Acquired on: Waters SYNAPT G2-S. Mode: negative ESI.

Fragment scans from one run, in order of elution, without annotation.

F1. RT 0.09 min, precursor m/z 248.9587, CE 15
116.9293,100 | 132.9049,45 | 136.9227,70 | 175.0524,97

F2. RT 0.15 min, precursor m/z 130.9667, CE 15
111.5714,100

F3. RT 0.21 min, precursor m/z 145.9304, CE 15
113.4001,100

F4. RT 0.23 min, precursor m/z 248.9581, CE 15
78.9571,69 | 136.9307,80 | 182.9178,100

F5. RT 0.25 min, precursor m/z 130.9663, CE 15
51.3018,57 | 56.4530,100

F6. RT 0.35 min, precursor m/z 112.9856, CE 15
51.5005,100 | 104.4116,73

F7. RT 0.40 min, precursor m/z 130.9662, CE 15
72.8558,100

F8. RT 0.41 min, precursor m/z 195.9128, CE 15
52.1181,94 | 149.9088,100

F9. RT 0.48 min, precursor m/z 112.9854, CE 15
59.3699,100 | 99.9259,34

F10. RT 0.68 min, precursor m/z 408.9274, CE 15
78.9585,43 | 92.9275,100 | 94.9231,24 | 96.9699,19 | 156.9263,27 | 176.9007,24 | 178.8969,17 | 212.8377,15 | 234.8670,53 | 236.8618,63 | 238.8589,14 | 242.8810,79 | 260.8785,78 | 260.8854,38 | 266.9083,15 | 278.8544,33 | 278.8652,15 | 338.8141,31

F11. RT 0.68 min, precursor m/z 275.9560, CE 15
92.9288,100 | 94.9245,31 | 94.9821,67 | 96.9589,33 | 96.9700,96 | 149.9863,78 | 154.9196,78 | 154.9273,41 | 172.8872,29 | 257.0239,39

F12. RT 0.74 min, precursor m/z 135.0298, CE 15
99.9286,100

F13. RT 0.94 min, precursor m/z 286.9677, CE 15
96.0204,12 | 96.9998,3 | 97.0041,5 | 111.0088,6 | 124.0155,30 | 124.0404,2 | 127.9191,3 | 127.9551,3 | 136.9409,3 | 161.8948,3 | 167.0208,100 | 168.0240,7 | 191.0144,5 | 192.0640,5 | 194.7790,3 | 228.0501,4 | 240.8832,4 | 270.8241,4

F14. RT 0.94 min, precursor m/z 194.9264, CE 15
79.9562,22 | 89.0152,29 | 96.9594,100 | 98.9570,21 | 106.0040,36 | 109.0659,19 | 124.0045,24 | 127.9374,22 | 152.8937,47 | 152.8992,35 | 154.0618,56 | 154.8952,21 | 160.8408,21 | 162.8359,54

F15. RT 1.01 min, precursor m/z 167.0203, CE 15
96.0221,33 | 104.9283,78 | 124.0128,100 | 124.9363,51 | 151.9651,42

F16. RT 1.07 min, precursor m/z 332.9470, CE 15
96.9607,76 | 109.9929,26 | 111.0063,37 | 118.9402,44 | 118.9467,43 | 122.9745,40 | 137.0711,37 | 144.0297,44 | 153.0281,33 | 162.9542,35 | 167.0217,26 | 172.9831,35 | 181.0352,32 | 224.9275,28 | 228.9264,100 | 228.9419,62 | 238.8750,32 | 265.0441,34

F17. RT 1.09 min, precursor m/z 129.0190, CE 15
85.0316,100

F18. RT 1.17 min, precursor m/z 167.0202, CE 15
123.0109,100

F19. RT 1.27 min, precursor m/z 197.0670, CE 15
119.9882,39 | 140.0482,100 | 154.0519,48 | 164.8332,44 | 197.0648,55

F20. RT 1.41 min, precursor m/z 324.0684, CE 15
74.0242,4 | 85.0281,7 | 90.9929,4 | 96.9593,5 | 113.8949,4 | 120.0456,12 | 124.0386,4 | 134.0480,40 | 147.0681,6 | 148.0400,100 | 149.0408,13 | 149.0465,7 | 166.0109,8 | 177.9144,5 | 181.0354,5 | 189.0100,4 | 191.9238,5 | 258.0060,10

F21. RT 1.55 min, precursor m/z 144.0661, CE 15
100.9176,100

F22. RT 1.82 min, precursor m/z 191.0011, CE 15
108.0224,22 | 110.0365,14 | 111.0075,49 | 111.0451,92 | 118.0312,24 | 121.0187,20 | 137.0203,23 | 148.0397,30 | 149.0434,14 | 177.0542,18 | 177.0657,17 | 179.0002,19 | 179.0052,10 | 180.0288,100

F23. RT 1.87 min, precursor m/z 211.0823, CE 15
63.9340,10 | 72.0101,16 | 79.9578,14 | 97.0403,17 | 111.0440,100 | 111.8845,9 | 142.0506,20 | 143.0572,14 | 144.0641,20 | 149.0600,17 | 151.0882,10 | 155.0710,10 | 168.0610,26 | 168.0685,31 | 169.0682,11 | 177.0408,9 | 194.0708,11 | 211.0834,65

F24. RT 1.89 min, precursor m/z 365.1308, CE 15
85.0286,27 | 108.0226,40 | 109.0284,88 | 113.0367,26 | 119.0500,30 | 131.0365,46 | 146.0615,53 | 147.0328,31 | 160.0402,100 | 163.0400,28 | 167.0356,31 | 170.9724,27 | 188.9862,70 | 208.9722,24 | 241.0048,29 | 244.1003,30 | 274.9266,25 | 285.0624,67

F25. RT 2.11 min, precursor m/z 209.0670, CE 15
104.0504,34 | 108.0452,16 | 109.0299,8 | 121.0283,9 | 123.0441,8 | 131.0410,21 | 132.0435,100 | 132.0476,77 | 133.0469,17 | 135.0430,20 | 138.0647,10 | 151.0391,12 | 151.8386,10 | 164.0715,9 | 166.0205,11 | 167.9872,10 | 168.0491,12 | 193.0161,9

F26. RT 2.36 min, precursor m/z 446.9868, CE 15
79.9581,4 | 80.9650,4 | 132.0452,7 | 212.0009,100 | 213.0047,11 | 213.9957,5 | 214.0071,1 | 446.9866,2

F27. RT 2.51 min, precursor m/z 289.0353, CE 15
91.0187,23 | 122.0382,10 | 127.0744,10 | 130.0434,13 | 135.0461,32 | 135.0518,15 | 137.0612,26 | 150.0318,11 | 150.0575,15 | 155.9518,13 | 165.0571,19 | 178.0491,13 | 194.0597,17 | 209.0439,12 | 209.0804,100 | 211.0896,11 | 222.0395,22 | 227.8501,10

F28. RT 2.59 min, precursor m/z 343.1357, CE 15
81.0354,20 | 100.9162,39 | 109.0664,25 | 113.0261,25 | 121.0644,24 | 126.0555,24 | 135.0449,35 | 150.0556,56 | 161.0221,21 | 190.0499,24 | 209.0857,24 | 219.1047,20 | 231.0053,21 | 247.0852,29 | 262.1059,100 | 263.0903,62 | 263.1115,44 | 301.1028,27

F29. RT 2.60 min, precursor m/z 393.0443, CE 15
69.0366,6 | 113.0254,18 | 122.0376,13 | 136.0495,6 | 137.0607,88 | 191.0531,7 | 199.0376,6 | 209.0636,6 | 217.0153,100 | 217.0457,16 | 217.1414,6 | 219.0617,14 | 219.0682,7 | 221.0445,13 | 221.0838,8 | 290.0299,7 | 312.0772,6 | 313.0912,37

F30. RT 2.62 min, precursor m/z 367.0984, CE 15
93.0340,15 | 111.0475,5 | 134.0368,13 | 135.0416,5 | 149.0603,7 | 159.0452,18 | 161.0266,6 | 168.1021,5 | 173.0441,21 | 193.0493,51 | 195.0641,5 | 288.0851,6 | 288.1215,100 | 289.1225,18 | 289.1294,7 | 290.1363,12 | 321.0571,6 | 367.0961,6

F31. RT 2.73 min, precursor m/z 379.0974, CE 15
94.9805,53 | 112.9721,48 | 123.0424,56 | 138.0943,67 | 148.0529,47 | 162.0961,67 | 177.0567,45 | 181.0527,50 | 189.0517,70 | 203.0010,47 | 203.0749,87 | 221.0758,55 | 221.9554,64 | 233.0817,55 | 243.1362,63 | 286.7826,74 | 287.1163,71 | 301.1085,100

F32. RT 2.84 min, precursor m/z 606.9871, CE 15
79.9573,2 | 80.9653,1 | 107.0504,14 | 108.0532,1 | 187.0059,100 | 188.0096,6 | 189.0019,4 | 189.0112,1 | 396.9973,27 | 397.9985,5 | 398.9907,2

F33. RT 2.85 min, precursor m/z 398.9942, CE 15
79.9575,6 | 81.9525,3 | 107.0499,53 | 108.0536,18 | 109.0552,2 | 187.0058,100 | 188.0091,40 | 189.0018,41 | 189.0120,6 | 190.0048,5 | 190.0123,1

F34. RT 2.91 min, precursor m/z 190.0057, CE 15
81.9529,3 | 92.0269,2 | 93.0354,3 | 105.0340,4 | 106.0422,3 | 106.0471,2 | 106.1277,1 | 107.0504,100 | 108.0534,16 | 109.0557,12 | 110.0577,3

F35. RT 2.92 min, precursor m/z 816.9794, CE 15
79.9578,2 | 80.9656,4 | 107.0508,10 | 187.0063,100 | 188.0095,7 | 189.0011,5 | 396.9994,85 | 397.9993,11 | 398.9922,4 | 399.0039,2 | 399.0144,2 | 400.9900,1 | 421.0281,2 | 471.0652,1 | 498.9488,2 | 515.0773,1 | 521.0042,2 | 816.9891,2

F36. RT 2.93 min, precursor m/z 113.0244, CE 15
99.9256,100

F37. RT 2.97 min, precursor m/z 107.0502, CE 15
76.8664,48 | 107.0502,100

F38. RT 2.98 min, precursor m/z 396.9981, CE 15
79.9579,7 | 107.0501,40 | 108.0552,6 | 123.0448,6 | 145.0623,3 | 159.0453,2 | 187.0066,100 | 188.0081,6 | 188.0132,3 | 189.0003,6 | 190.0005,2 | 205.0539,2 | 220.0698,3 | 221.0787,7 | 223.0593,2 | 257.0442,2 | 266.0442,3 | 318.8931,2

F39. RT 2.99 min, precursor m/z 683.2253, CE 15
113.0233,11 | 187.0068,100 | 188.0094,14 | 197.0083,12 | 204.0602,10 | 263.2464,10 | 272.9912,11 | 308.9517,8 | 311.0383,11 | 319.9848,8 | 359.0745,10 | 391.0107,10 | 414.1682,8 | 480.1112,9 | 509.1754,8 | 549.0565,8 | 574.0812,9 | 636.0251,10

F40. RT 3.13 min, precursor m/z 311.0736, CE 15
79.0553,2 | 85.0303,2 | 95.0141,1 | 99.0094,3 | 111.0090,1 | 113.0235,2 | 115.0013,1 | 129.0207,1 | 134.0360,12 | 135.0450,100 | 136.0479,11 | 137.0522,3 | 170.0795,1 | 232.0973,4 | 233.0798,2

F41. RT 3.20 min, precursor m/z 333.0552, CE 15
101.0613,44 | 135.0465,35 | 137.0217,56 | 149.9081,36 | 150.9079,39 | 158.0371,33 | 162.0187,37 | 199.0187,48 | 207.8548,46 | 225.8687,100 | 232.0726,43 | 233.0354,43 | 247.0942,35 | 256.0926,45 | 262.1285,44 | 270.8562,44 | 275.1074,35 | 333.0523,47

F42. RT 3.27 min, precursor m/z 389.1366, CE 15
71.0151,2 | 75.0087,3 | 85.0294,7 | 113.0242,5 | 174.0688,5 | 195.0780,3 | 202.0629,2 | 212.1476,2 | 213.1080,3 | 215.0138,3 | 217.0505,6 | 217.0852,11 | 301.1773,2 | 321.1509,100 | 322.1555,19 | 323.1539,5 | 347.0817,2 | 389.1376,3

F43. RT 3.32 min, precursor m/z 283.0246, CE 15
145.0273,4 | 146.0379,6 | 147.0442,3 | 158.0690,2 | 159.0443,20 | 160.0515,52 | 161.0526,3 | 161.0577,16 | 173.0238,3 | 188.0473,82 | 189.0519,5 | 201.0537,3 | 203.0702,100 | 204.0734,22 | 205.0853,10 | 205.0894,4 | 220.0753,3 | 283.0232,7

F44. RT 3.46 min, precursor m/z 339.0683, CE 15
112.0272,48 | 147.0449,92 | 158.0430,39 | 163.0398,31 | 172.0494,45 | 172.0545,58 | 174.9141,30 | 182.0614,31 | 185.0255,43 | 194.0508,40 | 203.0376,31 | 209.0971,100 | 216.0772,45 | 221.1183,35 | 250.9077,52 | 259.0938,32 | 272.0278,38 | 273.1658,40

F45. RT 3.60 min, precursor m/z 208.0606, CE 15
117.0358,34 | 123.0839,66 | 132.0398,100 | 132.0455,49 | 137.0608,40 | 137.0950,28

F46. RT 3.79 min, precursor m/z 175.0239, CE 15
53.5406,100 | 86.3746,30 | 103.0556,43

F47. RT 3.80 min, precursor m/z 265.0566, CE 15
125.0700,25 | 131.8960,27 | 135.0343,33 | 143.0895,100 | 145.0585,18 | 153.0913,30 | 168.0444,76 | 181.0530,29 | 187.0765,19 | 199.0062,39 | 199.0978,43 | 202.8928,18 | 210.0543,31 | 263.0886,39

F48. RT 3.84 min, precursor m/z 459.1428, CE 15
85.0289,9 | 86.0331,3 | 89.0274,3 | 101.0238,4 | 103.0029,3 | 113.0240,21 | 114.0273,4 | 115.0761,2 | 137.0969,3 | 159.0316,3 | 193.0340,14 | 221.7540,2 | 239.1269,100 | 240.1297,20 | 283.1149,50 | 284.1169,8 | 377.3839,3 | 444.3940,4

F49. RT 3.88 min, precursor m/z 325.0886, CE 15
87.0066,100 | 104.0575,58 | 113.0266,97 | 129.0205,48 | 147.0813,55 | 148.8951,47 | 149.0602,58 | 149.9105,77 | 160.0518,63 | 173.1002,81 | 184.9624,60 | 185.0605,61 | 226.0656,52 | 232.0733,95 | 246.0858,50 | 249.1122,58 | 261.0418,48 | 261.0736,47

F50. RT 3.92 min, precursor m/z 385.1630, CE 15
96.9588,47 | 108.0448,23 | 113.0240,14 | 165.0532,14 | 169.0645,88 | 170.0677,39 | 170.0722,22 | 170.9332,29 | 205.8468,19 | 207.8556,15 | 225.8688,19 | 261.0424,26 | 273.0164,73 | 293.9758,15 | 295.0795,18 | 355.1516,100 | 357.1574,17 | 385.1656,93

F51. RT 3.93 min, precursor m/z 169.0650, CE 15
88.0052,9 | 141.0672,7 | 142.0738,12 | 154.0419,11 | 156.0578,9 | 167.0507,11 | 169.0641,100

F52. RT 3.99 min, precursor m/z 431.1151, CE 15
103.0534,7 | 117.0674,7 | 130.0655,8 | 139.0885,5 | 149.0646,7 | 160.0774,60 | 161.0788,16 | 171.0828,8 | 201.0212,6 | 204.0659,100 | 205.0621,7 | 205.0720,6 | 254.0302,13 | 255.1597,14 | 259.1311,5 | 328.1059,7 | 386.1694,7 | 388.1145,6

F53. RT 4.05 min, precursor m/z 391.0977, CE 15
97.0290,86 | 106.9798,48 | 133.0122,48 | 151.1112,98 | 151.9189,80 | 171.0825,100 | 174.9561,55 | 176.0712,55 | 177.0543,84 | 188.8827,66 | 215.8795,59 | 230.0516,52 | 235.2298,52 | 243.1409,52 | 266.9991,64 | 267.9547,59 | 304.1966,50 | 347.1789,52

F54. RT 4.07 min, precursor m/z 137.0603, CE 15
74.2949,100

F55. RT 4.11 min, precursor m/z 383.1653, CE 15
85.0285,16 | 96.9584,16 | 108.0471,8 | 133.0642,7 | 152.0674,6 | 157.0137,13 | 169.0635,6 | 180.9116,11 | 193.0343,18 | 207.0975,7 | 235.0893,8 | 240.0626,6 | 259.1170,6 | 285.8379,7 | 296.1997,8 | 355.1546,100 | 356.1509,7 | 356.1599,28

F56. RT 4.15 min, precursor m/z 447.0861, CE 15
85.0281,61 | 113.0264,45 | 133.9624,43 | 146.9611,61 | 149.0630,46 | 188.1006,45 | 189.0130,45 | 193.0326,52 | 201.0890,49 | 202.0648,79 | 206.0401,54 | 216.0792,61 | 227.0218,100 | 271.1516,60 | 272.0428,51 | 323.1257,54 | 361.8429,57 | 403.0718,55

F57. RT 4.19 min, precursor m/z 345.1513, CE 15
99.9283,48 | 108.0482,46 | 117.1408,54 | 138.9668,46 | 176.0083,49 | 204.0492,66 | 209.0826,49 | 246.1504,63 | 267.0988,63 | 269.0425,51 | 274.0786,100 | 276.0659,61 | 284.1298,59 | 284.7956,59 | 291.1578,71 | 301.1396,85 | 325.1268,54 | 331.1830,68

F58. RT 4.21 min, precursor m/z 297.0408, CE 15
159.0442,5 | 160.0552,12 | 163.0787,6 | 171.0864,7 | 172.0521,5 | 173.0623,6 | 174.0649,8 | 174.0706,18 | 175.0699,7 | 182.9090,7 | 201.0594,14 | 202.0623,100 | 203.0652,14 | 217.0851,67 | 217.0920,12 | 219.0907,10 | 219.1114,7 | 234.8649,5

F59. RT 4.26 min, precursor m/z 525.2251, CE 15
176.9317,11 | 184.0058,8 | 186.9330,11 | 193.0864,10 | 209.0798,29 | 210.0818,11 | 225.0516,10 | 230.8922,10 | 266.0817,11 | 269.0799,8 | 272.1264,35 | 303.0206,9 | 315.0830,10 | 393.2136,11 | 479.0087,9 | 481.1654,10 | 481.3193,10 | 525.2242,100

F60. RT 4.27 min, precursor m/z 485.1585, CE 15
85.0291,30 | 113.0239,27 | 165.0547,18 | 166.0271,19 | 167.0332,66 | 180.0411,46 | 181.0485,16 | 218.0938,76 | 219.0944,17 | 233.1157,54 | 234.0870,23 | 235.0956,100 | 236.0994,16 | 249.1097,17 | 250.1195,57 | 265.1421,42 | 309.1295,50 | 485.1588,93

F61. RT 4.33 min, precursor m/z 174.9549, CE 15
157.0679,100

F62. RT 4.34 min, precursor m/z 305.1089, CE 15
147.9044,8 | 149.1060,5 | 150.9576,4 | 161.0585,4 | 163.0509,4 | 174.9556,20 | 178.9052,4 | 195.1124,100 | 217.0823,5 | 225.0287,4 | 225.8708,7 | 237.1051,4 | 237.1237,27 | 238.1223,5 | 242.1225,4 | 259.0289,4 | 260.0343,5 | 261.2876,5

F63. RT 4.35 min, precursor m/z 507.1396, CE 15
171.0790,68 | 176.9768,46 | 187.1182,93 | 195.1139,88 | 215.0005,80 | 257.0800,73 | 258.9057,42 | 270.1554,85 | 283.7045,51 | 305.1010,46 | 316.0898,100 | 317.0944,49 | 334.0974,49 | 360.7581,66 | 367.9646,66 | 461.1292,53 | 464.0374,66 | 471.1423,63

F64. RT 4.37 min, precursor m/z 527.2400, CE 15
50.0584,1 | 273.1784,1 | 310.3105,1 | 319.1878,100 | 320.1909,18 | 321.1989,8 | 321.2095,2 | 322.2043,1 | 333.2038,2 | 334.2044,2 | 396.9286,1 | 481.2288,1 | 527.2394,4

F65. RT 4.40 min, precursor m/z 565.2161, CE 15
84.0212,7 | 143.9325,4 | 177.0867,11 | 232.0188,7 | 279.9293,4 | 301.0486,4 | 321.2037,100 | 322.2066,12 | 324.9208,4 | 336.0742,4 | 389.1836,4 | 389.8951,5 | 391.1725,5 | 442.1181,4 | 442.7811,5 | 493.3219,6 | 498.2354,11 | 565.2148,14

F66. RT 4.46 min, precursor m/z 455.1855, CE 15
113.0241,34 | 127.0516,41 | 177.1296,26 | 206.0798,26 | 216.0438,47 | 235.1667,84 | 259.0620,25 | 261.1520,90 | 269.1489,25 | 279.1575,92 | 280.0716,28 | 280.1613,72 | 281.9522,43 | 283.1143,32 | 387.1630,39 | 389.0887,33 | 409.1013,31 | 455.1877,100

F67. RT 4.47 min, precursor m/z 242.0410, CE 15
81.0366,22 | 111.0815,40 | 115.9186,21 | 118.9649,19 | 146.9601,17 | 147.0307,34 | 153.0280,36 | 153.1279,36 | 163.1122,47 | 165.0528,22 | 165.0920,31 | 174.0614,28 | 207.1053,100 | 226.1194,37 | 226.8778,17

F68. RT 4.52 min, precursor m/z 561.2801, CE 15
109.0411,3 | 127.0507,16 | 128.0353,4 | 140.1076,5 | 145.0614,18 | 146.0640,1 | 207.1497,15 | 208.1513,3 | 225.1593,3 | 251.1388,9 | 252.1387,1 | 269.1479,100 | 270.1515,14 | 319.1881,10 | 320.1937,1 | 387.1706,1 | 495.2155,1 | 561.2811,19

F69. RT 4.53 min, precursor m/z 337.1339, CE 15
83.0606,3 | 84.0465,3 | 109.0407,6 | 127.0513,47 | 128.0347,6 | 128.0389,3 | 128.0550,3 | 140.1065,15 | 140.1102,8 | 145.0612,59 | 207.1490,35 | 208.1440,3 | 208.1517,9 | 215.0695,3 | 225.1639,2 | 251.1383,23 | 269.1485,100 | 270.1493,17

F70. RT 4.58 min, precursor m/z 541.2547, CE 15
128.0549,4 | 145.0600,4 | 167.1095,5 | 173.9436,5 | 207.1491,5 | 209.0221,4 | 267.0882,4 | 269.1481,10 | 333.2017,100 | 334.2081,42 | 344.3452,4 | 383.1006,7 | 386.3491,4 | 430.1021,5 | 495.2516,9 | 498.1126,5 | 523.0739,4 | 541.2498,11

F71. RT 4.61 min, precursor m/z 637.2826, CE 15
72.0182,40 | 73.9316,35 | 169.0114,54 | 227.9346,40 | 249.1092,38 | 320.7010,37 | 366.0807,47 | 416.8901,38 | 435.9460,51 | 437.8541,62 | 458.0719,41 | 462.1107,47 | 517.7200,100 | 562.8772,38 | 571.3479,44 | 587.2389,57 | 593.1409,44 | 637.2745,34

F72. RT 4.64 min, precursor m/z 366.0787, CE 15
59.0362,12 | 99.0065,15 | 115.0425,100 | 116.0502,90 | 117.0193,14 | 117.0572,17 | 159.0325,19 | 160.9645,23 | 161.0620,37 | 170.9524,11 | 174.9139,15 | 202.0746,15 | 219.9991,11 | 239.8288,17 | 279.2134,13 | 279.8083,11 | 288.1168,14 | 311.3583,14

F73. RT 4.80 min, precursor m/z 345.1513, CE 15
71.0124,4 | 72.0176,4 | 85.0326,5 | 108.0644,3 | 113.0243,3 | 114.0821,3 | 116.9296,4 | 129.0545,2 | 179.0051,3 | 199.0747,2 | 205.9998,3 | 207.8316,2 | 259.0315,2 | 269.1373,4 | 271.2858,6 | 286.1360,4 | 303.1316,4 | 345.1526,100

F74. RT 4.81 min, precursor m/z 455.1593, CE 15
148.0536,7 | 184.9528,12 | 203.0733,6 | 211.1313,10 | 212.0810,6 | 244.8823,6 | 260.0572,8 | 275.1991,7 | 296.1273,7 | 313.1315,6 | 319.1899,100 | 320.1843,11 | 320.1934,21 | 323.3529,8 | 345.1569,8 | 387.1719,66 | 388.1783,18 | 412.1558,11
